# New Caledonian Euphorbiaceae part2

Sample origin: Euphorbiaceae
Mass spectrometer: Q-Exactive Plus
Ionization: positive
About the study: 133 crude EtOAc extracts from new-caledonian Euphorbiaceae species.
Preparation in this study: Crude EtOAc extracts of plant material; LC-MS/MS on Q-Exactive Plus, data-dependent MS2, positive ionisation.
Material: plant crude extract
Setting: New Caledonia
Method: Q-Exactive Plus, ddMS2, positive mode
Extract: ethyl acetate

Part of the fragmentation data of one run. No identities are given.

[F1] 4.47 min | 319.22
* 170.190   7
* 300.268   100
* 301.271   36
* 319.224   49

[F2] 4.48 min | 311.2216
* 57.070   15
* 67.055   9
* 71.086   11
* 81.070   7
* 93.070   8
* 95.086   15
* 98.097   18
* 109.101   14
* 139.112   13
* 153.055   9
* 155.106   6
* 209.117   100
* 210.120   7
* 237.112   23

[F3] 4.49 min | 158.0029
* 55.935   15
* 74.938   8
* 76.933   4
* 78.997   19
* 97.008   30
* 102.092   4
* 106.992   100
* 115.964   22
* 117.960   11
* 125.003   99
* 128.951   18
* 135.945   9
* 146.961   5

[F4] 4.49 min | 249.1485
* 67.055   5
* 79.055   8
* 81.070   15
* 93.070   5
* 95.086   6
* 107.086   19
* 109.065   7
* 111.044   8
* 125.060   4
* 135.080   6
* 137.060   100
* 138.063   4
* 151.075   6
* 185.132   5

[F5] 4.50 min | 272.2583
* 57.071   17
* 58.066   36
* 71.086   10
* 85.101   5
* 104.071   57
* 272.258   100

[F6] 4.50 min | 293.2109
* 67.055   34
* 71.086   75
* 79.055   36
* 81.070   41
* 83.086   37
* 93.070   48
* 95.049   47
* 95.086   44
* 99.081   41
* 107.049   51
* 107.086   37
* 151.112   100
* 163.111   58
* 177.127   46

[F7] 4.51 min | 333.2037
* 81.070   16
* 93.070   14
* 95.086   12
* 107.086   13
* 109.101   11
* 133.102   10
* 247.187   13
* 301.177   24
* 312.070   13
* 333.203   100

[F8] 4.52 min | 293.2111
* 55.055   31
* 67.055   41
* 71.086   84
* 81.070   39
* 93.070   49
* 95.050   40
* 95.086   42
* 99.081   44
* 107.049   41
* 107.086   35
* 151.112   100
* 161.096   32
* 163.112   46
* 177.127   52

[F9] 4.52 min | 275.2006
* 71.086   67
* 81.070   36
* 91.055   42
* 95.086   37
* 99.081   39
* 105.070   54
* 119.086   49
* 133.101   71
* 147.117   39
* 151.112   36
* 159.117   63
* 161.096   58
* 257.190   34
* 275.200   100

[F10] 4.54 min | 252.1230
* 140.034   34
* 168.029   14
* 182.081   90
* 183.085   4
* 210.076   100
* 211.079   7

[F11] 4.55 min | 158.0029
* 55.935   15
* 74.938   8
* 78.997   18
* 97.008   30
* 102.092   4
* 106.992   96
* 115.964   20
* 117.960   11
* 125.003   100
* 128.951   18
* 135.945   9
* 146.961   5

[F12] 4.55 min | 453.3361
* 95.086   100
* 107.086   96
* 109.101   72
* 119.086   75
* 121.102   87
* 133.101   86
* 135.117   53
* 145.101   65
* 147.117   68
* 159.117   84
* 173.132   53
* 187.148   56
* 189.164   81
* 201.164   98

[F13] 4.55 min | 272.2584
* 57.071   16
* 58.066   30
* 66.016   3
* 71.086   12
* 85.102   4
* 100.076   32
* 104.071   49
* 254.247   3
* 272.258   100

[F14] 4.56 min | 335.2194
* 67.054   7
* 81.070   7
* 95.086   10
* 136.846   5
* 226.218   9
* 226.854   6
* 281.133   7
* 335.218   100

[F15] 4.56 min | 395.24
* 98.097   100
* 99.100   4
* 182.154   14
* 311.117   45
* 312.120   5
* 395.242   8

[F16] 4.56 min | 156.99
* 73.029   7
* 74.938   30
* 78.997   18
* 92.948   10
* 97.008   30
* 106.992   87
* 115.964   100
* 125.003   96
* 133.975   19

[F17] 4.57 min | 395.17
* 98.097   100
* 182.154   17
* 311.117   54
* 312.120   4

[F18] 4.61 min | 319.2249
* 59.015   4
* 61.011   9
* 69.070   6
* 81.071   7
* 89.060   9
* 93.070   8
* 95.086   11
* 107.086   6
* 109.101   7
* 123.081   6
* 123.118   6
* 301.217   5
* 319.223   100

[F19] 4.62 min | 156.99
* 74.938   33
* 78.997   17
* 92.948   10
* 97.008   31
* 106.992   85
* 115.964   100
* 125.003   93
* 133.975   15

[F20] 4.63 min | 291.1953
* 55.018   12
* 57.034   20
* 67.055   12
* 79.055   15
* 81.070   11
* 93.070   15
* 105.070   11
* 107.086   21
* 109.065   47
* 117.070   13
* 135.080   100
* 145.101   9
* 149.096   12
* 161.096   12

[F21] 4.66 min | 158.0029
* 55.935   15
* 74.938   9
* 76.933   4
* 78.997   20
* 97.008   31
* 102.092   4
* 106.992   100
* 115.964   24
* 117.960   13
* 125.002   98
* 128.951   17
* 135.945   8
* 146.961   5

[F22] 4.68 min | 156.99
* 74.938   28
* 78.998   14
* 92.949   9
* 97.008   26
* 106.992   78
* 115.964   100
* 125.003   82
* 133.975   16

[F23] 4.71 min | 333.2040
* 64.037   100
* 93.070   8
* 98.087   6
* 115.054   7
* 119.043   5
* 128.858   5
* 201.867   6
* 255.019   6
* 270.279   24
* 274.186   7
* 286.853   11
* 333.204   42

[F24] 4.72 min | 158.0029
* 55.935   13
* 74.938   10
* 76.933   4
* 78.997   19
* 97.008   30
* 102.092   4
* 106.992   100
* 115.964   23
* 117.960   13
* 125.003   99
* 128.951   17
* 135.945   7
* 146.961   5

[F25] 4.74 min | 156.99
* 74.938   31
* 78.998   16
* 92.949   9
* 97.008   26
* 106.992   79
* 115.964   100
* 125.003   86
* 133.975   15

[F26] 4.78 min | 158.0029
* 55.935   12
* 74.938   10
* 76.933   5
* 78.997   17
* 97.008   30
* 106.992   92
* 115.964   26
* 117.960   14
* 125.003   100
* 128.951   15
* 135.945   7
* 146.961   4

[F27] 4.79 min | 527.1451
* 63.972   26
* 160.076   97
* 187.087   22
* 193.049   56
* 305.056   20
* 335.102   100
* 336.106   18
* 361.082   45
* 443.123   73
* 444.128   13
* 471.117   55
* 472.120   15
* 483.156   16
* 509.134   18

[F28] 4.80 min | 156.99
* 74.938   30
* 78.998   12
* 92.948   10
* 97.008   22
* 106.992   67
* 115.964   100
* 125.003   73
* 133.975   17

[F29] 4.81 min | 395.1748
* 64.095   11
* 98.097   100
* 182.154   16
* 311.117   52

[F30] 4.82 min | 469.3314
* 95.086   55
* 109.102   51
* 119.086   100
* 121.101   73
* 133.101   78
* 145.101   58
* 159.117   70
* 161.133   52
* 173.132   52
* 175.148   70
* 185.133   57
* 187.148   100
* 201.164   67
* 217.158   51

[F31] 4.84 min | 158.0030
* 55.935   12
* 74.938   10
* 76.934   4
* 78.998   19
* 97.008   28
* 102.092   5
* 106.992   100
* 115.964   25
* 117.960   14
* 125.003   97
* 128.951   16
* 135.945   7

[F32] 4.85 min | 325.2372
* 57.071   41
* 67.055   59
* 69.071   75
* 81.070   100
* 83.086   84
* 93.070   36
* 95.086   92
* 97.102   54
* 107.086   47
* 109.102   88
* 121.101   73
* 123.117   36
* 135.117   70
* 149.133   45

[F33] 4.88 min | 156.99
* 74.938   30
* 78.998   14
* 92.948   8
* 97.008   25
* 106.992   73
* 115.964   100
* 125.003   76
* 133.975   17

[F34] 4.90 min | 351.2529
* 67.055   47
* 79.055   48
* 81.070   56
* 93.070   88
* 95.086   46
* 105.070   52
* 107.086   68
* 119.086   73
* 121.101   80
* 133.101   83
* 135.117   70
* 147.117   87
* 161.132   46
* 259.205   100

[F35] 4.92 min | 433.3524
* 57.071   37
* 67.055   49
* 69.070   35
* 71.086   33
* 81.070   79
* 85.102   25
* 93.070   40
* 95.086   100
* 97.102   25
* 107.086   37
* 109.101   42
* 121.101   45
* 135.117   30
* 361.310   23

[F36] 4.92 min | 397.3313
* 57.071   43
* 67.055   44
* 69.070   38
* 71.086   44
* 81.070   90
* 83.086   26
* 85.102   32
* 93.070   45
* 95.086   100
* 107.086   35
* 109.101   41
* 121.101   50
* 135.117   33
* 361.310   24

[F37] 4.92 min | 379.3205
* 57.071   43
* 67.055   49
* 69.070   44
* 71.086   36
* 79.055   27
* 81.070   93
* 83.086   29
* 85.102   26
* 93.070   44
* 95.086   100
* 107.086   37
* 109.101   38
* 121.101   60
* 135.117   34

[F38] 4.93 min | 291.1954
* 64.012   19
* 71.086   100
* 81.070   17
* 93.070   15
* 95.049   19
* 95.086   17
* 99.081   73
* 107.049   18
* 107.086   15
* 151.112   27
* 175.112   22
* 193.122   32
* 245.190   19
* 291.194   23

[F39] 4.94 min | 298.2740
* 55.055   37
* 67.055   62
* 69.070   58
* 79.055   36
* 81.070   86
* 83.086   30
* 93.070   42
* 95.086   100
* 97.101   35
* 107.086   30
* 109.101   35
* 121.101   48
* 135.117   29
* 280.263   55

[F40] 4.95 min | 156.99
* 74.938   31
* 78.997   13
* 92.948   11
* 97.008   22
* 106.992   69
* 115.964   100
* 125.002   75
* 133.975   18

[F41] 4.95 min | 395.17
* 57.070   4
* 98.097   100
* 182.154   19
* 197.201   11
* 311.117   60
* 312.119   4
* 377.350   5

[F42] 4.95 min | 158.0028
* 55.935   10
* 74.938   11
* 76.933   5
* 78.997   17
* 97.008   30
* 102.092   4
* 106.992   90
* 115.964   30
* 117.960   17
* 125.003   100
* 128.951   13
* 133.975   5
* 135.945   7

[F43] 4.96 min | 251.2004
* 57.070   10
* 67.055   99
* 69.071   15
* 81.070   100
* 93.070   27
* 95.086   65
* 107.086   14
* 109.101   44
* 121.101   20
* 123.117   25
* 135.117   19
* 149.132   9
* 159.117   11
* 204.928   9

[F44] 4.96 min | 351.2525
* 67.055   48
* 79.055   46
* 81.070   64
* 93.070   84
* 95.086   48
* 105.070   59
* 107.086   70
* 119.086   81
* 121.101   56
* 133.101   91
* 135.117   71
* 147.117   96
* 161.132   66
* 259.205   100

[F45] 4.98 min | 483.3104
* 81.070   100
* 95.086   26
* 105.070   29
* 107.086   55
* 119.086   23
* 121.101   35
* 133.101   35
* 145.101   30
* 147.117   38
* 161.132   24
* 173.132   54
* 191.143   22
* 279.210   32
* 325.216   37

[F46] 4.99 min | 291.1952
* 57.034   43
* 57.071   56
* 67.055   45
* 81.071   67
* 85.065   42
* 93.070   46
* 95.086   46
* 109.065   73
* 119.085   53
* 131.086   45
* 135.080   100
* 145.101   47
* 199.149   52
* 291.195   66

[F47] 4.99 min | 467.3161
* 107.086   59
* 119.086   77
* 121.101   60
* 133.101   82
* 135.080   55
* 145.101   100
* 147.117   58
* 159.117   85
* 161.132   63
* 173.132   66
* 175.148   59
* 187.148   87
* 199.148   58
* 217.158   81

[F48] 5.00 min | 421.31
* 107.086   24
* 119.086   37
* 121.101   24
* 133.101   100
* 145.101   24
* 159.117   29
* 161.132   22
* 173.132   24
* 189.127   32
* 199.148   28
* 201.127   34
* 203.143   33
* 217.158   47
* 421.309   22

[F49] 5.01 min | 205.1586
* 93.070   6
* 95.086   5
* 107.086   23
* 119.086   13
* 121.101   15
* 145.101   9
* 147.117   6
* 149.096   13
* 161.132   9
* 163.112   100
* 163.148   11
* 164.115   6
* 187.148   9
* 205.158   22

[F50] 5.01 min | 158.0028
* 55.935   11
* 74.938   11
* 76.933   5
* 78.998   20
* 97.008   30
* 102.092   5
* 106.992   95
* 115.964   28
* 117.960   16
* 125.003   100
* 128.951   12
* 133.975   4
* 135.945   6

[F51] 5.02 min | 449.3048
* 119.086   53
* 133.101   51
* 145.101   70
* 157.101   37
* 159.117   85
* 171.117   48
* 173.132   46
* 185.132   47
* 187.148   69
* 199.148   100
* 201.164   62
* 213.164   42
* 403.300   42
* 449.303   37

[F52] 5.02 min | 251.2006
* 67.055   91
* 79.055   15
* 81.070   100
* 93.070   26
* 95.086   63
* 107.086   23
* 109.102   28
* 121.101   37
* 123.117   17
* 135.117   29
* 145.101   11
* 149.096   12
* 149.132   13
* 163.112   13

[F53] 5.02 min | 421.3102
* 95.086   24
* 107.086   28
* 119.086   39
* 121.101   27
* 133.101   100
* 145.101   27
* 159.117   31
* 161.133   25
* 173.133   24
* 189.127   33
* 199.148   24
* 201.127   35
* 203.143   29
* 217.159   47

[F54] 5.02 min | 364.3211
* 88.076   8
* 91.055   100
* 102.092   5
* 118.087   7
* 242.248   13
* 256.263   55
* 257.266   4
* 272.258   35
* 364.321   26

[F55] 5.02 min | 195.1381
* 67.055   21
* 71.086   14
* 79.055   14
* 81.034   14
* 81.070   48
* 93.070   26
* 95.086   20
* 107.086   14
* 125.060   100
* 133.101   12
* 135.117   23
* 166.995   16
* 185.006   12
* 195.138   43

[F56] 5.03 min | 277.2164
* 55.055   28
* 67.055   50
* 69.070   30
* 79.055   50
* 81.070   60
* 93.070   100
* 95.086   51
* 107.086   70
* 109.102   32
* 121.101   45
* 133.101   33
* 135.117   52
* 149.132   28
* 277.216   48

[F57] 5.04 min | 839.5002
* 309.190   2
* 518.296   49
* 519.301   6
* 573.340   9
* 601.331   13
* 627.386   7
* 632.373   23
* 633.373   2
* 645.397   9
* 712.431   7
* 811.505   26
* 812.504   7
* 839.500   100

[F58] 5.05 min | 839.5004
* 518.294   64
* 519.296   28
* 573.335   14
* 601.330   15
* 602.336   11
* 627.380   10
* 632.376   29
* 633.373   17
* 646.391   10
* 712.425   11
* 713.435   12
* 811.509   27
* 812.516   28
* 839.500   100

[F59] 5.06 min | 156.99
* 74.938   30
* 78.997   10
* 92.948   10
* 97.008   19
* 106.992   54
* 115.964   100
* 125.003   60
* 133.975   16

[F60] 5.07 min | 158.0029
* 55.935   10
* 74.938   12
* 76.934   6
* 78.998   17
* 97.008   31
* 102.092   4
* 106.992   94
* 115.964   33
* 117.960   18
* 125.003   100
* 128.951   13
* 133.975   5
* 135.945   6

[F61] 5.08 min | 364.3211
* 88.076   9
* 91.055   100
* 102.092   4
* 118.086   6
* 242.248   14
* 256.263   53
* 272.258   32
* 364.321   26

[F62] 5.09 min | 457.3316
* 81.070   17
* 95.086   29
* 109.101   21
* 119.086   19
* 121.101   24
* 133.101   17
* 135.117   21
* 137.132   74
* 161.132   19
* 187.148   55
* 189.164   26
* 201.164   25
* 215.179   100
* 229.195   29

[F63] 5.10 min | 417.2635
* 95.086   30
* 107.086   24
* 109.101   24
* 121.101   48
* 135.117   26
* 149.132   66
* 163.148   32
* 175.148   41
* 177.164   24
* 203.107   26
* 231.138   38
* 271.168   30
* 353.247   100
* 371.258   43

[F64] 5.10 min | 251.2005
* 67.055   88
* 79.055   15
* 81.070   100
* 93.070   27
* 95.086   61
* 107.086   27
* 109.101   30
* 121.101   38
* 123.117   19
* 135.117   24
* 145.101   11
* 149.096   11
* 149.132   11
* 163.112   12

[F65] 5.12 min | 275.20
* 67.055   29
* 81.070   47
* 91.055   31
* 93.070   39
* 95.086   37
* 105.070   68
* 107.086   31
* 119.086   57
* 131.086   35
* 133.101   72
* 145.101   31
* 147.117   69
* 159.117   31
* 275.200   100

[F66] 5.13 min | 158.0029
* 55.935   11
* 74.938   14
* 76.933   7
* 78.997   18
* 92.948   4
* 97.008   32
* 102.092   5
* 106.992   97
* 115.964   39
* 117.960   21
* 125.003   100
* 128.951   12
* 133.975   6
* 135.945   6

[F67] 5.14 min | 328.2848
* 60.045   12
* 64.005   12
* 69.070   4
* 74.061   100
* 95.086   6

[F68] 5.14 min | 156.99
* 74.938   30
* 78.998   10
* 92.949   10
* 97.008   17
* 106.992   52
* 115.964   100
* 125.003   56
* 133.975   18

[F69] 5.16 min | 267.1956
* 55.055   4
* 67.055   5
* 71.086   100
* 81.070   6
* 83.086   5
* 91.055   7
* 95.086   5
* 99.081   40
* 107.049   7
* 133.101   7
* 135.080   5
* 149.096   12
* 151.112   17
* 161.096   4

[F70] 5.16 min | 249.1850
* 63.977   6
* 71.086   100
* 81.034   5
* 81.070   5
* 91.055   4
* 93.070   5
* 99.081   60
* 133.101   8
* 135.080   5
* 137.096   5
* 149.096   10
* 151.112   28
* 167.107   7
* 249.185   10

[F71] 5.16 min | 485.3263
* 81.070   42
* 95.086   75
* 107.086   58
* 109.101   84
* 121.101   74
* 133.101   54
* 145.101   36
* 149.132   36
* 159.117   60
* 173.132   55
* 175.148   85
* 187.148   86
* 213.164   100
* 259.169   86

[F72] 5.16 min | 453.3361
* 81.070   53
* 95.086   89
* 107.086   100
* 109.101   62
* 119.086   56
* 121.101   76
* 133.101   68
* 135.117   66
* 147.117   69
* 159.117   61
* 161.133   59
* 175.149   58
* 187.148   54
* 201.164   71

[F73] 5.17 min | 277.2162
* 55.055   21
* 67.055   39
* 69.070   28
* 79.055   55
* 81.070   58
* 93.070   100
* 95.086   46
* 107.086   76
* 109.101   27
* 121.101   66
* 135.117   74
* 147.117   21
* 149.132   38
* 277.216   26

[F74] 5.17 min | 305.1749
* 93.070   4
* 107.086   5
* 157.101   10
* 171.117   6
* 173.132   4
* 213.164   100
* 214.167   11
* 215.179   4
* 231.174   5
* 259.169   64
* 260.172   6

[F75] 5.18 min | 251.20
* 64.006   17
* 67.055   96
* 71.086   19
* 79.055   15
* 81.070   100
* 83.050   21
* 93.070   28
* 95.086   63
* 99.081   17
* 107.086   26
* 109.102   36
* 121.101   42
* 123.117   19
* 135.117   33

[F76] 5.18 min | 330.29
* 56.050   4
* 60.045   15
* 74.061   100
* 75.064   22

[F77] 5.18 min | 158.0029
* 55.935   10
* 74.938   14
* 76.934   7
* 78.998   18
* 92.949   4
* 97.008   30
* 102.092   5
* 106.992   90
* 115.964   36
* 117.960   21
* 125.003   100
* 128.951   11
* 133.975   7
* 135.945   6

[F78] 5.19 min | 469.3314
* 81.070   97
* 95.086   59
* 107.086   100
* 109.101   47
* 119.086   72
* 121.102   57
* 133.101   61
* 135.117   41
* 145.101   52
* 147.117   62
* 161.133   49
* 175.148   50
* 187.148   56
* 311.236   63

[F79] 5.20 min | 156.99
* 74.938   31
* 78.998   10
* 92.949   11
* 97.008   19
* 106.992   53
* 115.964   100
* 125.003   60
* 133.975   17

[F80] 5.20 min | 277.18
* 67.055   12
* 69.070   7
* 79.055   12
* 81.070   21
* 93.070   24
* 95.086   12
* 107.086   16
* 111.044   13
* 121.101   25
* 133.101   7
* 135.117   20
* 137.060   100
* 147.117   7
* 149.132   8

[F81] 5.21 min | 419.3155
* 81.071   20
* 95.086   46
* 107.086   31
* 109.101   34
* 111.044   100
* 119.086   27
* 121.101   42
* 123.117   21
* 133.101   28
* 135.117   32
* 147.117   25
* 189.164   25
* 191.179   59
* 383.295   19

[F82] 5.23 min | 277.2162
* 67.055   33
* 69.070   20
* 79.055   49
* 81.070   55
* 83.086   18
* 93.070   85
* 95.086   36
* 107.086   65
* 109.101   17
* 121.101   81
* 135.117   84
* 137.060   100
* 149.132   33
* 277.216   23

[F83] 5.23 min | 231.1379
* 57.071   32
* 131.086   18
* 143.085   5
* 145.101   53
* 146.104   4
* 157.101   14
* 171.080   16
* 171.117   27
* 175.075   35
* 185.132   15
* 189.091   37
* 213.127   100
* 214.130   9
* 231.138   37

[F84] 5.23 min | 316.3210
* 57.071   14
* 60.045   8
* 70.066   13
* 71.086   13
* 85.102   7
* 88.076   46
* 106.087   74
* 255.231   6
* 316.321   100

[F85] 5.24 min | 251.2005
* 67.055   84
* 69.070   10
* 79.055   15
* 81.070   100
* 93.070   27
* 95.086   66
* 107.086   26
* 109.101   28
* 121.101   33
* 123.117   16
* 135.117   29
* 145.101   10
* 149.096   12
* 163.112   12

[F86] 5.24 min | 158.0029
* 55.935   9
* 74.938   13
* 76.933   7
* 78.998   18
* 92.948   4
* 97.008   31
* 102.092   5
* 106.992   92
* 115.964   34
* 117.960   19
* 125.003   100
* 128.951   11
* 133.975   6
* 135.945   6

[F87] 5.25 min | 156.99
* 74.938   31
* 78.997   10
* 92.948   10
* 97.008   17
* 106.992   52
* 115.964   100
* 125.003   56
* 133.975   16

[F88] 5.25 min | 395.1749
* 98.097   100
* 182.154   16
* 207.100   6
* 311.117   48
* 312.120   5

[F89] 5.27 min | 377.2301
* 57.016   2
* 98.097   2
* 299.185   14
* 300.192   2
* 317.196   21
* 318.201   2
* 335.207   7
* 377.230   100

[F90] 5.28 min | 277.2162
* 55.055   14
* 67.055   24
* 69.071   17
* 79.055   54
* 81.070   32
* 83.086   11
* 93.070   100
* 95.086   29
* 107.086   60
* 109.101   15
* 121.101   69
* 133.101   14
* 135.117   60
* 149.132   23

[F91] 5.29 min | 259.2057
* 105.070   36
* 117.070   41
* 119.086   34
* 131.086   39
* 133.101   54
* 143.085   25
* 145.101   40
* 147.117   36
* 159.117   100
* 171.117   29
* 173.133   75
* 185.133   44
* 199.148   23
* 259.206   41
